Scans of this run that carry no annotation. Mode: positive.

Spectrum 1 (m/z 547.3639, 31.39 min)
451.031 125
462.159 71
463.201 158
471.438 85
485.294 176
487.388 267
488.722 147
489.432 193
503.566 152
511.330 205
528.791 142
529.498 999
530.487 456
538.922 108

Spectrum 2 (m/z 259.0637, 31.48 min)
123.154 84
135.103 63
149.093 65
156.992 100
161.135 73
199.077 346
201.226 143
203.202 117
213.108 128
217.116 420
230.257 91
241.173 999
242.246 339
249.234 132

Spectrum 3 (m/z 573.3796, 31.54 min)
267.026 341
379.333 452
452.438 196
485.269 253
489.115 206
491.174 240
513.318 714
515.397 900
529.368 236
541.596 238
554.932 437
555.655 999
556.477 293
564.370 255

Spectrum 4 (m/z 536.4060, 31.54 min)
104.107 119
147.065 12
149.045 24
181.026 28
184.073 38
240.099 53
281.051 69
299.061 33
341.018 10
415.036 43
417.856 51
433.852 13
476.870 84
536.407 999

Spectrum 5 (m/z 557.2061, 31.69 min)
183.149 97
339.948 138
357.289 187
363.330 32
452.483 66
469.398 32
472.142 142
497.302 45
498.426 33
499.363 69
515.542 27
538.426 111
539.948 999
547.938 25

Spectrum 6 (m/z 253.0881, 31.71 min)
97.136 57
138.120 107
168.986 75
175.020 67
177.065 51
193.028 384
195.013 780
196.104 233
207.143 71
211.018 580
217.192 191
225.193 53
235.173 999
236.199 126

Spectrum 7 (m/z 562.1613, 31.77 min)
361.315 999
362.335 348
461.389 109
501.435 151
502.393 254
503.300 100
504.537 155
516.466 140
517.413 195
518.432 160
543.546 492
544.509 798
545.427 222
553.946 115

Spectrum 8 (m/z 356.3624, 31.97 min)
137.044 60
255.841 77
282.204 67
283.271 58
293.225 58
295.367 94
296.248 67
299.282 53
300.335 86
303.342 51
311.240 93
314.310 77
338.301 999
339.309 337

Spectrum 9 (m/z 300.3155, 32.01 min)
193.171 59
212.147 72
213.938 70
227.008 123
240.228 208
241.174 148
242.092 88
243.178 96
254.208 177
255.178 69
265.279 96
282.199 999
283.196 819
291.263 75

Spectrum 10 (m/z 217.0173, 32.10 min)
109.139 52
110.993 77
114.961 29
133.006 22
154.992 401
156.977 999
157.988 99
173.030 563
175.175 83
175.914 148
185.078 21
189.148 68
198.063 50
198.964 512

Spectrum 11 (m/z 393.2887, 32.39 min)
71.094 154
113.079 361
114.117 202
148.985 979
149.963 955
151.016 557
167.044 171
168.076 242
262.203 148
279.203 240
280.199 670
281.253 999
335.243 231
375.354 621

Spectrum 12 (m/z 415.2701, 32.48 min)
171.005 92
172.008 50
189.016 166
190.019 95
301.141 455
302.144 999
303.147 139
415.272 991

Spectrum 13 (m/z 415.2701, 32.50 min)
171.056 49
301.158 470
302.160 999
303.162 207
397.474 86

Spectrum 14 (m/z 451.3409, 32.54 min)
279.161 71
366.016 66
369.175 62
377.348 56
378.385 71
391.318 251
392.373 50
393.379 157
406.742 66
409.362 65
415.446 207
432.806 50
433.436 999
434.425 290

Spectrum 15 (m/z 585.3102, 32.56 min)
194.993 532
377.651 127
413.393 192
453.295 98
500.354 265
501.163 138
525.360 217
527.214 205
529.427 176
541.460 100
567.515 999
568.528 272
573.906 119
576.707 226

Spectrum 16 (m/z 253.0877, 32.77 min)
59.030 146
122.959 73
138.081 82
168.912 70
176.983 96
193.085 290
195.000 539
196.046 244
197.219 90
210.992 596
217.128 84
225.177 91
235.133 999
236.216 162

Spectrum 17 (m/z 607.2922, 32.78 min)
95.085 64
108.883 24
109.101 38
121.100 38
128.953 42
137.133 36
217.018 999
301.142 92
397.964 26
413.265 742
443.083 25
459.412 26
495.267 101
551.337 46

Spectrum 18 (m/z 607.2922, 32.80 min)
216.958 113
265.222 17
267.263 13
413.314 999
495.412 13
522.209 28
545.510 12
547.509 50
549.591 14
551.473 101
571.539 17
588.594 37
589.540 95
590.518 39

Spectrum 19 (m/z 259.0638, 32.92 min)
157.072 165
173.176 142
175.208 208
177.017 147
199.015 348
213.147 242
213.995 145
217.135 718
229.105 177
231.113 345
236.183 219
240.290 171
241.251 999
242.198 706

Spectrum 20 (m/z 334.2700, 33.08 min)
128.953 999
151.143 348
164.921 438
309.296 324
316.227 419

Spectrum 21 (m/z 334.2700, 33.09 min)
111.060 76
178.021 76
215.124 208
227.087 86
248.100 70
261.174 93
274.169 151
274.926 114
276.185 123
290.947 77
306.274 71
316.216 999
317.218 383
325.297 126

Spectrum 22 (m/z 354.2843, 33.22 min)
103.022 999
149.049 36
152.091 27
175.044 483
191.216 29
269.997 27
276.151 36
282.349 26
294.165 50
296.254 66
312.331 28
318.331 70
336.264 530
337.267 372

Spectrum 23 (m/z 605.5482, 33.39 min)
247.266 75
265.188 321
267.296 67
321.251 101
462.543 53
520.133 71
521.068 100
531.576 92
545.366 127
547.462 69
569.412 69
587.567 386
588.439 200
605.556 999

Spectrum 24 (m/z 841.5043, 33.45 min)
581.555 999
582.477 28
655.548 21
656.724 147
743.680 27
754.820 23
756.495 101
759.369 23
773.198 18
781.562 27
783.772 30
797.717 28
823.513 76
824.598 30

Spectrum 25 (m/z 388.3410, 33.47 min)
287.236 29
302.952 58
306.217 29
318.254 30
327.795 34
330.800 59
332.214 38
343.927 44
345.076 29
352.668 35
356.417 29
370.263 273
371.271 999
379.284 29

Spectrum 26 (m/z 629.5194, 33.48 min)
128.953 8
259.063 15
350.869 8
353.042 8
431.336 70
452.975 43
453.981 11
461.336 11
475.397 28
487.399 12
517.396 222
543.461 86
614.495 9
629.518 999

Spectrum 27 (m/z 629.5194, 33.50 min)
363.261 54
364.277 24
431.352 58
475.400 166
476.401 195
487.436 23
501.425 27
517.406 255
518.415 999
543.501 50
558.583 29
611.624 19
612.647 18
615.589 30

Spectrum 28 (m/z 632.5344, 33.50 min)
122.963 9
128.953 23
184.074 29
365.273 11
420.922 10
475.347 9
476.402 30
477.406 57
478.411 39
480.953 9
519.408 111
520.409 136
530.302 9
632.534 999

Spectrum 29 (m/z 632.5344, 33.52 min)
364.388 54
476.524 203
477.415 179
478.484 132
503.550 40
518.524 214
519.424 944
520.465 999
521.417 56
546.883 45
575.237 39
614.638 145
615.547 150
616.640 50

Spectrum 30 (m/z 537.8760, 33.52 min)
104.107 525
167.980 77
281.051 138
283.049 87
299.062 80
301.059 78
304.905 223
322.915 114
417.033 74
419.851 491
435.846 174
453.857 78
477.271 224
478.864 999

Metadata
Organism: Homo sapiens
Instrument: LTQ Orbitrap Velos
This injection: material: Calu-3 2B4 cells; method: lipidomics, positive mode; treatment: icMERS-CoV infection; time: 0 hours
Project: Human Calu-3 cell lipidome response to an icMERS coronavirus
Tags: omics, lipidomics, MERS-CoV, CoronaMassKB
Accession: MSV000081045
